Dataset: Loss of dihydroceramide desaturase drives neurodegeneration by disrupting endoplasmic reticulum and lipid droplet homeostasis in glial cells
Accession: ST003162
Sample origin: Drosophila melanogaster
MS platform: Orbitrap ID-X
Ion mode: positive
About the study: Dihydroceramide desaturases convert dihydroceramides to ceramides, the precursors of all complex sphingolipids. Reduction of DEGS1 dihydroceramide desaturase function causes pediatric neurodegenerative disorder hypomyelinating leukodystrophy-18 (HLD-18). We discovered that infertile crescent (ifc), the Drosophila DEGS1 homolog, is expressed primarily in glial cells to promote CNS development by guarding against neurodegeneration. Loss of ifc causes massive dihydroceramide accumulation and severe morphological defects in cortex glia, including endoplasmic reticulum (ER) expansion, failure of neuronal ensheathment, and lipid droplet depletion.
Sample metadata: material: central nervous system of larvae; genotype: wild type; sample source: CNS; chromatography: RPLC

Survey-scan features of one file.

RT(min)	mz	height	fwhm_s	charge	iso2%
1.99	352.233	6.7e4	4	1	-
1.99	668.452	4.8e4	19	-	-
1.99	445.971	4.6e4	28	-	-
2.01	357.215	1.3e5	4	2	-
2.02	297.106	9.1e4	4	1	-
2.02	389.254	1.6e5	8	3	-
2.02	1165.746	1.5e5	7	1	29
2.02	500.379	1.0e5	4	1	-
2.02	282.114	4.2e4	6	-	-
2.02	274.274	4.1e4	5	1	-
2.02	513.809	4.1e4	4	2	-
2.05	296.118	3.0e5	4	1	-
2.05	299.121	2.6e5	6	1	-
2.05	658.474	6.3e4	5	2	-
2.05	445.636	5.5e4	19	1	-
2.05	680.486	4.6e4	5	2	-
2.05	281.111	2.2e5	6	-	-
2.05	246.243	9.4e4	4	1	-
2.05	228.232	4.4e4	5	-	-
2.08	394.280	9.0e4	4	1	-
2.08	636.461	6.3e4	6	2	-
2.09	614.447	8.0e4	5	2	-
2.09	366.249	4.6e4	4	1	-
2.10	592.434	6.5e4	4	2	-
2.10	667.951	6.3e4	25	-	-
2.11	570.421	6.4e4	5	2	-
2.11	548.408	5.6e4	5	2	-
2.11	526.395	4.9e4	5	2	-
2.14	342.300	2.3e5	4	1	-
2.15	277.083	7.8e4	4	-	-
2.15	474.285	1.2e5	3	1	-
2.15	446.254	7.0e4	4	1	-
2.15	323.147	6.4e4	4	1	-
2.15	472.269	4.4e4	3	1	-
2.16	453.168	2.9e5	4	1	7
2.16	281.138	2.4e5	3	1	-
2.16	473.265	2.1e5	5	1	-
2.16	437.194	1.8e5	4	1	-
2.16	318.191	1.5e5	4	1	-
2.16	397.201	1.2e5	4	1	-
